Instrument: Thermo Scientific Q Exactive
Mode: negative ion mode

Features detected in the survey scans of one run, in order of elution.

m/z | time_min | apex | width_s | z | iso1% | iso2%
326.760 | 7.20 | 5.7e4 | 10 | - | - | -
116.080 | 7.20 | 5.2e4 | 111 | - | - | -
246.913 | 7.20 | 5.1e4 | 12 | - | - | -
194.046 | 7.20 | 4.9e4 | 12 | - | - | -
328.757 | 7.20 | 4.7e4 | 10 | - | - | -
200.174 | 7.20 | 4.5e4 | 122 | - | - | -
284.775 | 7.20 | 4.3e4 | 9 | - | - | -
272.795 | 7.20 | 4.3e4 | 13 | - | - | -
76.959 | 7.20 | 4.2e4 | 52 | - | - | -
134.036 | 7.23 | 1.1e5 | 70 | - | - | -
189.861 | 7.23 | 6.6e4 | 10 | - | - | -
389.291 | 7.25 | 3.6e5 | 41 | 1 | 20 | -
164.072 | 7.25 | 2.2e5 | 26 | - | - | -
417.322 | 7.25 | 2.1e5 | 41 | 1 | 24 | -
118.051 | 7.25 | 1.2e5 | 19 | - | - | -
76.031 | 7.25 | 9.1e4 | 16 | - | - | -
187.061 | 7.27 | 4.7e4 | 14 | - | - | -
243.082 | 7.30 | 3.3e5 | 36 | - | - | -
115.070 | 7.30 | 1.8e5 | 357 | - | - | -
250.981 | 7.30 | 1.7e5 | 16 | - | - | -
263.063 | 7.30 | 1.1e5 | 13 | - | - | -
235.954 | 7.30 | 1.0e5 | 58 | - | - | -
232.925 | 7.30 | 5.4e4 | 23 | - | - | -
171.139 | 7.32 | 3.8e5 | 382 | - | - | -
138.020 | 7.32 | 3.0e5 | 121 | - | - | -
219.175 | 7.32 | 2.5e5 | 78 | 1 | 15 | -
152.035 | 7.32 | 1.0e5 | 267 | - | - | -
79.939 | 7.32 | 7.9e4 | 9 | - | - | -
196.073 | 7.32 | 7.7e4 | 118 | - | - | -
213.186 | 7.32 | 7.6e4 | 124 | - | - | -
228.026 | 7.32 | 4.1e4 | 41 | - | - | -
248.838 | 7.32 | 4.1e4 | 17 | - | - | -
183.069 | 7.32 | 4.0e4 | 55 | - | - | -
306.058 | 7.35 | 3.6e5 | 7 | - | - | -
199.170 | 7.35 | 3.1e5 | 359 | - | - | -
129.092 | 7.35 | 3.1e5 | 131 | - | - | -
74.024 | 7.35 | 2.7e5 | 38 | - | - | -
227.202 | 7.35 | 2.2e5 | 266 | - | - | -
235.072 | 7.35 | 2.0e5 | 10 | - | - | -
85.999 | 7.35 | 1.5e5 | 122 | - | - | -
89.043 | 7.35 | 1.4e5 | 38 | - | - | -
141.070 | 7.35 | 1.1e5 | 16 | - | - | -
303.083 | 7.35 | 8.6e4 | 7 | - | - | -
127.076 | 7.35 | 6.1e4 | 97 | - | - | -
95.010 | 7.35 | 5.4e4 | 41 | - | - | -
250.835 | 7.35 | 5.4e4 | 16 | - | - | -
286.912 | 7.35 | 4.9e4 | 26 | - | - | -
99.045 | 7.35 | 4.8e4 | 101 | - | - | -
321.103 | 7.35 | 4.5e4 | 7 | - | - | -
165.019 | 7.35 | 4.5e4 | 93 | - | - | -
119.947 | 7.37 | 3.9e5 | 63 | - | - | -
111.020 | 7.37 | 1.8e5 | 48 | - | - | -
96.977 | 7.37 | 1.2e5 | 87 | - | - | -
141.092 | 7.37 | 6.2e4 | 97 | - | - | -
110.025 | 7.37 | 5.2e4 | 22 | - | - | -
156.005 | 7.37 | 5.0e4 | 112 | - | - | -
76.970 | 7.40 | 3.1e5 | 88 | - | - | -
106.041 | 7.40 | 3.0e5 | 19 | - | - | -
98.061 | 7.40 | 2.8e5 | 13 | - | - | -
95.980 | 7.40 | 1.7e5 | 73 | - | - | -
135.031 | 7.40 | 1.6e5 | 7 | - | - | -
258.848 | 7.40 | 4.9e4 | 25 | - | - | -
121.944 | 7.42 | 1.3e5 | 64 | - | - | -
140.963 | 7.42 | 1.1e5 | 7 | - | - | -
82.030 | 7.42 | 6.7e4 | 88 | - | - | -
94.951 | 7.42 | 5.5e4 | 17 | - | - | -
302.066 | 7.44 | 2.3e5 | 9 | - | - | -
326.111 | 7.44 | 1.4e5 | 10 | - | - | -
304.063 | 7.44 | 6.3e4 | 10 | - | - | -
329.085 | 7.44 | 5.1e4 | 7 | - | - | -
246.056 | 7.47 | 3.3e5 | 44 | - | - | -
256.851 | 7.47 | 5.6e4 | 23 | - | - | -
266.089 | 7.47 | 4.1e4 | 7 | - | - | -
176.984 | 7.49 | 1.4e5 | 81 | - | - | -
261.067 | 7.49 | 9.0e4 | 29 | - | - | -
113.055 | 7.49 | 7.9e4 | 134 | - | - | -
200.889 | 7.49 | 7.1e4 | 38 | - | - | -
240.882 | 7.49 | 5.0e4 | 44 | - | - | -
94.951 | 7.52 | 5.6e4 | 44 | - | - | -
198.892 | 7.54 | 1.0e5 | 38 | - | - | -
304.857 | 7.54 | 4.1e4 | 42 | - | - | -
238.885 | 7.57 | 7.4e4 | 42 | - | - | -
136.991 | 7.59 | 5.7e4 | 86 | - | - | -
176.002 | 7.61 | 9.6e4 | 15 | - | - | -
89.051 | 7.61 | 5.9e4 | 19 | - | - | -
92.063 | 7.61 | 4.4e4 | 19 | - | - | -
159.066 | 7.64 | 5.1e4 | 34 | - | - | -
156.998 | 7.66 | 7.0e4 | 91 | - | - | -
134.973 | 7.66 | 4.2e4 | 74 | - | - | -
151.061 | 7.69 | 5.0e4 | 48 | - | - | -
97.004 | 7.71 | 9.8e4 | 10 | - | - | -
114.031 | 7.71 | 9.1e4 | 10 | - | - | -
214.995 | 7.71 | 6.8e4 | 9 | - | - | -
220.032 | 7.71 | 4.3e4 | 7 | - | - | -
193.013 | 7.71 | 4.0e4 | 9 | - | - | -
255.089 | 7.73 | 5.4e4 | 7 | - | - | -
185.043 | 7.76 | 1.2e5 | 12 | - | - | -
78.986 | 7.76 | 4.3e4 | 9 | - | - | -
313.098 | 7.78 | 7.1e4 | 10 | - | - | -
156.965 | 7.78 | 7.1e4 | 54 | - | - | -
145.050 | 7.78 | 7.0e4 | 26 | - | - | -
156.001 | 7.83 | 1.0e5 | 118 | - | - | -
103.074 | 7.83 | 6.8e4 | 15 | - | - | -
180.926 | 7.86 | 1.4e5 | 50 | - | - | -
140.963 | 7.86 | 1.3e5 | 34 | - | - | -
359.152 | 7.88 | 8.9e4 | 12 | 1 | 23 | -
149.055 | 7.88 | 5.7e4 | 148 | - | - | -
307.112 | 7.90 | 1.1e5 | 12 | - | - | -
222.937 | 7.90 | 7.3e4 | 70 | - | - | -
232.979 | 7.90 | 4.0e4 | 84 | - | - | -
117.056 | 7.93 | 9.7e4 | 51 | - | - | -
262.929 | 7.93 | 4.4e4 | 51 | - | - | -
182.989 | 7.93 | 3.9e4 | 67 | - | - | -
235.072 | 7.95 | 9.3e4 | 12 | - | - | -
244.109 | 7.95 | 4.7e4 | 7 | - | - | -
246.898 | 7.98 | 9.1e4 | 48 | - | - | -
281.108 | 7.98 | 5.7e4 | 19 | - | - | -
210.041 | 7.98 | 5.4e4 | 13 | - | - | -
182.923 | 7.98 | 4.9e4 | 48 | - | - | -
286.891 | 8.00 | 5.7e4 | 48 | - | - | -
163.082 | 8.00 | 5.2e4 | 21 | - | - | -
94.005 | 8.03 | 9.2e4 | 118 | - | - | -
95.010 | 8.03 | 4.5e4 | 55 | - | - | -
218.006 | 8.15 | 1.1e5 | 38 | - | - | -
151.061 | 8.15 | 4.9e4 | 32 | - | - | -
259.113 | 8.22 | 1.0e5 | 13 | - | - | -
145.050 | 8.22 | 6.2e4 | 19 | - | - | -
217.999 | 8.25 | 2.6e5 | 9 | - | - | -
141.070 | 8.25 | 1.5e5 | 13 | - | - | -
151.026 | 8.25 | 8.2e4 | 16 | - | - | -
194.046 | 8.27 | 1.1e5 | 13 | - | - | -
298.044 | 8.27 | 9.4e4 | 11 | - | - | -
364.124 | 8.27 | 6.3e4 | 13 | - | - | -
88.040 | 8.29 | 4.0e5 | 11 | - | - | -
322.077 | 8.29 | 3.1e5 | 10 | - | - | -
303.081 | 8.29 | 2.9e5 | 9 | 1 | 7 | -
240.085 | 8.29 | 2.6e5 | 9 | 1 | 10 | -
276.062 | 8.29 | 2.6e5 | 10 | 1 | 11 | 33
219.101 | 8.29 | 1.8e5 | 10 | - | - | -
322.088 | 8.29 | 1.7e5 | 13 | 1 | 13 | -
459.196 | 8.29 | 1.2e5 | 7 | - | - | -
244.100 | 8.29 | 1.2e5 | 10 | - | - | -
382.110 | 8.29 | 9.1e4 | 10 | - | - | -
153.103 | 8.29 | 8.8e4 | 9 | - | - | -
445.200 | 8.29 | 8.3e4 | 6 | - | - | -
321.081 | 8.29 | 7.8e4 | 9 | - | - | -
320.026 | 8.29 | 6.1e4 | 10 | - | - | -
346.050 | 8.29 | 5.8e4 | 13 | - | - | -
318.029 | 8.29 | 5.5e4 | 9 | - | - | -
302.060 | 8.29 | 5.2e4 | 10 | - | - | -
344.070 | 8.29 | 5.0e4 | 10 | - | - | -
262.067 | 8.29 | 5.0e4 | 11 | - | - | -
316.072 | 8.29 | 3.9e4 | 10 | - | - | -
125.036 | 8.29 | 3.9e4 | 114 | - | - | -
140.964 | 8.32 | 1.7e5 | 7 | - | - | -
183.005 | 8.32 | 9.1e4 | 118 | - | - | -
181.073 | 8.36 | 1.7e5 | 10 | - | - | -
336.136 | 8.39 | 9.0e4 | 12 | - | - | -
236.992 | 8.39 | 7.7e4 | 55 | - | - | -
127.001 | 8.44 | 1.4e5 | 107 | - | - | -
246.981 | 8.44 | 1.0e5 | 49 | - | - | -
305.018 | 8.44 | 6.6e4 | 9 | - | - | -
142.996 | 8.44 | 5.5e4 | 80 | - | - | -
139.015 | 8.46 | 6.7e4 | 20 | - | - | -
280.957 | 8.46 | 4.8e4 | 32 | - | - | -
101.981 | 8.48 | 6.3e4 | 72 | - | - | -
100.986 | 8.48 | 4.6e4 | 71 | - | - | -
162.960 | 8.51 | 1.8e5 | 59 | - | - | -
228.932 | 8.51 | 1.5e5 | 52 | - | - | -
270.942 | 8.51 | 8.3e4 | 51 | - | - | -
283.029 | 8.51 | 5.5e4 | 26 | - | - | -
152.996 | 8.53 | 3.9e5 | 10 | - | - | -
204.971 | 8.53 | 1.9e5 | 52 | - | - | -
143.991 | 8.53 | 1.1e5 | 20 | - | - | -
90.971 | 8.53 | 1.0e5 | 49 | - | - | -
188.939 | 8.53 | 9.1e4 | 59 | - | - | -
294.904 | 8.53 | 4.9e4 | 52 | - | - | -
286.974 | 8.53 | 4.9e4 | 48 | - | - | -
240.964 | 8.53 | 4.6e4 | 33 | - | - | -
223.020 | 8.56 | 1.6e5 | 80 | - | - | -
123.989 | 8.56 | 7.1e4 | 74 | - | - | -
164.003 | 8.58 | 1.3e5 | 4 | - | - | -
160.062 | 8.58 | 1.2e5 | 18 | - | - | -
141.070 | 8.60 | 1.8e5 | 23 | - | - | -
331.029 | 8.60 | 5.8e4 | 6 | - | - | -
217.105 | 8.60 | 3.9e4 | 35 | - | - | -
203.174 | 8.63 | 1.8e5 | 13 | - | - | -
118.066 | 8.63 | 1.4e5 | 4 | - | - | -
72.009 | 8.63 | 1.3e5 | 6 | - | - | -
307.068 | 8.63 | 1.1e5 | 20 | - | - | -
263.038 | 8.63 | 6.0e4 | 11 | - | - | -
283.023 | 8.63 | 5.7e4 | 13 | - | - | -
215.010 | 8.63 | 5.1e4 | 60 | - | - | -
225.064 | 8.65 | 3.0e5 | 14 | 1 | 14 | -
142.066 | 8.65 | 2.9e5 | 14 | - | - | -
253.033 | 8.65 | 2.1e5 | 20 | - | - | -
164.102 | 8.65 | 9.5e4 | 7 | - | - | -
299.070 | 8.65 | 7.2e4 | 8 | - | - | -
147.031 | 8.65 | 7.0e4 | 18 | - | - | -
130.066 | 8.65 | 5.8e4 | 15 | - | - | -
219.077 | 8.65 | 5.2e4 | 25 | - | - | -
172.142 | 8.65 | 5.0e4 | 146 | - | - | -
157.077 | 8.65 | 5.0e4 | 23 | - | - | -
105.979 | 8.65 | 4.7e4 | 21 | - | - | -
278.000 | 8.65 | 4.7e4 | 30 | - | - | -
114.936 | 8.65 | 4.7e4 | 14 | - | - | -
234.981 | 8.65 | 4.1e4 | 118 | - | - | -
119.050 | 8.67 | 3.2e5 | 17 | - | - | -
261.041 | 8.67 | 2.2e5 | 13 | - | - | -
368.161 | 8.67 | 2.0e5 | 8 | 1 | 22 | -
286.067 | 8.67 | 2.0e5 | 20 | - | - | -
143.071 | 8.67 | 1.8e5 | 11 | - | - | -
204.079 | 8.67 | 1.4e5 | 11 | - | - | -
429.154 | 8.67 | 1.0e5 | 8 | - | - | -
288.060 | 8.67 | 1.0e5 | 10 | - | - | -
232.069 | 8.67 | 9.8e4 | 17 | - | - | -
218.093 | 8.67 | 9.7e4 | 61 | - | - | -
127.040 | 8.67 | 8.0e4 | 118 | - | - | -
379.044 | 8.67 | 7.7e4 | 11 | - | - | -
457.097 | 8.67 | 7.7e4 | 17 | - | - | -
265.148 | 8.67 | 7.0e4 | 15 | - | - | -
338.037 | 8.67 | 6.2e4 | 7 | - | - | -
239.059 | 8.67 | 5.3e4 | 21 | - | - | -
407.172 | 8.67 | 5.2e4 | 7 | - | - | -
197.020 | 8.67 | 4.8e4 | 115 | - | - | -
191.034 | 8.67 | 4.7e4 | 13 | - | - | -
262.023 | 8.67 | 4.2e4 | 17 | - | - | -
160.936 | 8.67 | 4.2e4 | 14 | - | - | -
216.901 | 8.67 | 4.2e4 | 37 | - | - | -
329.151 | 8.70 | 3.8e5 | 11 | 1 | 25 | -
260.059 | 8.70 | 3.6e5 | 15 | 1 | 10 | -
249.049 | 8.70 | 2.9e5 | 24 | 1 | 18 | -
222.030 | 8.70 | 2.9e5 | 20 | 1 | 11 | 35
390.144 | 8.70 | 2.9e5 | 11 | 1 | 30 | -
125.900 | 8.70 | 2.8e5 | 21 | - | - | -
248.054 | 8.70 | 2.2e5 | 20 | 1 | 16 | 25
130.051 | 8.70 | 1.9e5 | 21 | - | - | -
140.963 | 8.70 | 1.7e5 | 49 | - | - | -
130.060 | 8.70 | 1.6e5 | 115 | - | - | -
328.078 | 8.70 | 1.1e5 | 20 | - | - | -
391.125 | 8.70 | 1.0e5 | 13 | - | - | -
183.102 | 8.70 | 9.6e4 | 57 | - | - | -
550.149 | 8.70 | 9.4e4 | 11 | - | - | -
412.125 | 8.70 | 9.3e4 | 13 | - | - | -
484.102 | 8.70 | 9.2e4 | 10 | - | - | -
427.118 | 8.70 | 5.7e4 | 6 | - | - | -
200.048 | 8.70 | 5.5e4 | 13 | - | - | -
449.084 | 8.70 | 5.2e4 | 14 | - | - | -
98.949 | 8.70 | 5.0e4 | 114 | - | - | -
117.035 | 8.70 | 4.5e4 | 15 | - | - | -
472.146 | 8.70 | 4.5e4 | 8 | - | - | -
132.868 | 8.72 | 4.4e5 | 38 | - | - | -
322.061 | 8.72 | 3.2e5 | 20 | 1 | 18 | -
118.066 | 8.72 | 3.2e5 | 14 | - | - | -
306.083 | 8.72 | 2.3e5 | 21 | 1 | 16 | 22
280.012 | 8.72 | 1.5e5 | 17 | - | - | -
385.070 | 8.72 | 8.8e4 | 11 | - | - | -
302.106 | 8.72 | 8.5e4 | 11 | - | - | -
159.092 | 8.72 | 7.3e4 | 15 | - | - | -
577.204 | 8.72 | 6.7e4 | 10 | - | - | -
411.141 | 8.72 | 6.4e4 | 13 | - | - | -
433.136 | 8.72 | 6.3e4 | 14 | - | - | -
538.193 | 8.72 | 5.5e4 | 11 | - | - | -
116.934 | 8.72 | 5.1e4 | 16 | - | - | -
155.071 | 8.72 | 4.6e4 | 117 | - | - | -
202.987 | 8.72 | 4.1e4 | 33 | - | - | -
229.144 | 8.72 | 3.9e4 | 14 | - | - | -
467.111 | 8.72 | 3.9e4 | 15 | - | - | -
165.142 | 8.74 | 2.0e5 | 17 | - | - | -
72.009 | 8.74 | 1.4e5 | 13 | - | - | -
146.061 | 8.74 | 1.4e5 | 15 | - | - | -
262.048 | 8.74 | 1.2e5 | 17 | - | - | -
169.087 | 8.74 | 1.1e5 | 210 | - | - | -
145.050 | 8.74 | 1.0e5 | 17 | - | - | -
127.897 | 8.74 | 9.6e4 | 23 | - | - | -
162.020 | 8.74 | 7.8e4 | 162 | - | - | -
341.031 | 8.74 | 5.1e4 | 17 | - | - | -
89.926 | 8.74 | 4.8e4 | 15 | - | - | -
146.046 | 8.77 | 2.9e5 | 10 | - | - | -
134.865 | 8.77 | 2.7e5 | 23 | - | - | -
135.971 | 8.77 | 1.5e5 | 68 | - | - | -
165.008 | 8.77 | 7.5e4 | 14 | - | - | -
158.939 | 8.77 | 5.9e4 | 21 | - | - | -
163.063 | 8.77 | 5.1e4 | 15 | - | - | -
343.032 | 8.77 | 4.6e4 | 15 | - | - | -
282.252 | 8.77 | 4.4e4 | 30 | - | - | -
121.072 | 8.77 | 4.0e4 | 48 | - | - | -
125.899 | 8.79 | 2.1e5 | 18 | - | - | -
134.866 | 8.79 | 1.9e5 | 23 | - | - | -
582.199 | 8.79 | 1.8e5 | 10 | 1 | 22 | -
233.057 | 8.79 | 1.0e5 | 13 | - | - | -
248.973 | 8.79 | 9.5e4 | 127 | - | - | -
588.219 | 8.79 | 7.6e4 | 10 | - | - | -
385.108 | 8.79 | 6.8e4 | 13 | - | - | -
147.946 | 8.79 | 6.5e4 | 14 | - | - | -
282.008 | 8.79 | 5.9e4 | 15 | - | - | -
344.026 | 8.79 | 5.8e4 | 15 | - | - | -
219.007 | 8.79 | 5.0e4 | 48 | - | - | -
141.056 | 8.79 | 4.8e4 | 121 | - | - | -
388.086 | 8.79 | 4.0e4 | 23 | - | - | -
123.056 | 8.79 | 3.9e4 | 17 | - | - | -
280.050 | 8.81 | 1.3e5 | 21 | - | - | -
143.021 | 8.81 | 1.2e5 | 112 | - | - | -
238.040 | 8.81 | 1.1e5 | 21 | - | - | -
235.974 | 8.81 | 8.1e4 | 18 | - | - | -
99.047 | 8.81 | 6.0e4 | 21 | - | - | -
136.862 | 8.81 | 4.9e4 | 17 | - | - | -
202.991 | 8.81 | 4.4e4 | 11 | - | - | -
199.134 | 8.81 | 4.4e4 | 153 | - | - | -
404.064 | 8.81 | 4.1e4 | 21 | - | - | -
126.905 | 8.84 | 4.3e5 | 107 | - | - | -
116.035 | 8.84 | 3.5e5 | 7 | - | - | -
189.070 | 8.84 | 9.8e4 | 10 | - | - | -
145.050 | 8.84 | 9.4e4 | 16 | - | - | -
102.020 | 8.84 | 8.8e4 | 27 | - | - | -
148.952 | 8.84 | 6.0e4 | 117 | - | - | -
203.030 | 8.84 | 5.8e4 | 24 | - | - | -
134.047 | 8.86 | 2.8e5 | 174 | - | - | -
137.036 | 8.86 | 2.5e5 | 14 | - | - | -
93.046 | 8.86 | 1.3e5 | 13 | - | - | -
95.025 | 8.86 | 1.1e5 | 111 | - | - | -
310.029 | 8.86 | 1.1e5 | 27 | - | - | -
352.039 | 8.86 | 6.5e4 | 24 | - | - | -
260.083 | 8.86 | 6.5e4 | 20 | - | - | -
250.145 | 8.86 | 5.8e4 | 127 | - | - | -
327.995 | 8.86 | 4.7e4 | 25 | - | - | -
112.986 | 8.89 | 2.9e5 | 120 | - | - | -
135.045 | 8.89 | 2.3e5 | 174 | - | - | -
78.919 | 8.89 | 4.1e4 | 37 | - | - | -
100.004 | 8.91 | 5.4e4 | 21 | - | - | -
362.054 | 8.91 | 5.0e4 | 17 | - | - | -
165.019 | 8.93 | 4.0e4 | 16 | - | - | -
114.020 | 8.96 | 7.8e4 | 124 | - | - | -
256.996 | 8.96 | 7.8e4 | 18 | - | - | -
186.104 | 8.96 | 7.3e4 | 115 | - | - | -
188.939 | 8.96 | 7.3e4 | 16 | - | - | -
180.926 | 8.96 | 5.2e4 | 16 | - | - | -
142.996 | 8.96 | 5.0e4 | 14 | - | - | -
204.970 | 8.98 | 1.7e5 | 16 | - | - | -
228.932 | 8.98 | 8.7e4 | 13 | - | - | -
207.077 | 8.98 | 6.0e4 | 14 | - | - | -
270.942 | 8.98 | 5.4e4 | 10 | - | - | -
222.937 | 9.01 | 4.5e4 | 16 | - | - | -
242.078 | 9.03 | 2.8e5 | 11 | 1 | 10 | -
130.069 | 9.03 | 1.8e5 | 4 | - | - | -
283.028 | 9.03 | 6.0e4 | 20 | - | - | -
213.015 | 9.03 | 4.8e4 | 23 | - | - | -
74.962 | 9.03 | 4.4e4 | 13 | - | - | -
317.148 | 9.05 | 2.1e5 | 10 | 1 | 10 | -
411.107 | 9.05 | 9.9e4 | 7 | - | - | -
131.071 | 9.05 | 8.3e4 | 7 | - | - | -
127.076 | 9.05 | 5.9e4 | 23 | - | - | -
297.153 | 9.05 | 5.8e4 | 11 | - | - | -
302.099 | 9.05 | 5.8e4 | 7 | - | - | -
281.248 | 9.08 | 2.6e5 | 21 | - | - | -
253.217 | 9.08 | 1.8e5 | 20 | 1 | 17 | -
293.176 | 9.08 | 1.7e5 | 18 | - | - | -
265.075 | 9.08 | 1.6e5 | 166 | - | - | -
294.094 | 9.08 | 1.4e5 | 17 | - | - | -
268.122 | 9.08 | 1.3e5 | 14 | - | - | -
297.243 | 9.08 | 9.2e4 | 17 | - | - | -
99.009 | 9.08 | 8.8e4 | 114 | - | - | -
295.166 | 9.08 | 6.9e4 | 7 | - | - | -
307.047 | 9.08 | 6.8e4 | 18 | - | - | -
248.023 | 9.08 | 5.6e4 | 14 | - | - | -
413.103 | 9.08 | 5.5e4 | 8 | - | - | -
272.099 | 9.10 | 4.1e5 | 18 | 1 | 7 | 18
357.109 | 9.10 | 3.2e5 | 13 | 1 | 19 | -
252.083 | 9.10 | 2.2e5 | 17 | - | - | -
359.150 | 9.10 | 1.9e5 | 10 | - | - | -
323.156 | 9.10 | 1.8e5 | 11 | - | - | -
317.140 | 9.10 | 1.3e5 | 11 | - | - | -
115.921 | 9.10 | 7.1e4 | 6 | - | - | -
190.026 | 9.10 | 6.3e4 | 24 | - | - | -
228.039 | 9.10 | 6.0e4 | 4 | - | - | -
136.016 | 9.10 | 5.9e4 | 21 | - | - | -
310.042 | 9.10 | 5.7e4 | 10 | - | - | -
198.075 | 9.10 | 5.2e4 | 7 | - | - | -
222.021 | 9.10 | 5.1e4 | 11 | - | - | -
436.240 | 9.10 | 4.8e4 | 8 | - | - | -
246.066 | 9.12 | 2.8e5 | 17 | - | - | -
188.046 | 9.12 | 2.6e5 | 18 | - | - | -
204.055 | 9.12 | 1.9e5 | 15 | - | - | -
171.103 | 9.12 | 1.9e5 | 267 | - | - | -
448.196 | 9.12 | 1.6e5 | 8 | 1 | 16 | 40
343.172 | 9.12 | 1.5e5 | 10 | - | - | -
120.016 | 9.12 | 1.1e5 | 18 | - | - | -
199.055 | 9.12 | 1.1e5 | 28 | - | - | -
126.020 | 9.12 | 1.1e5 | 18 | - | - | -
299.138 | 9.12 | 8.8e4 | 10 | - | - | -
389.128 | 9.12 | 8.5e4 | 10 | - | - | -
319.097 | 9.12 | 7.6e4 | 8 | - | - | -
185.118 | 9.12 | 6.2e4 | 121 | - | - | -
294.010 | 9.12 | 5.9e4 | 14 | - | - | -
248.057 | 9.12 | 5.7e4 | 10 | - | - | -
267.233 | 9.12 | 4.1e4 | 17 | - | - | -
214.070 | 9.15 | 3.1e5 | 15 | - | - | -
215.065 | 9.15 | 2.1e5 | 24 | - | - | -
113.061 | 9.15 | 2.0e5 | 17 | - | - | -
317.102 | 9.15 | 1.7e5 | 14 | - | - | -
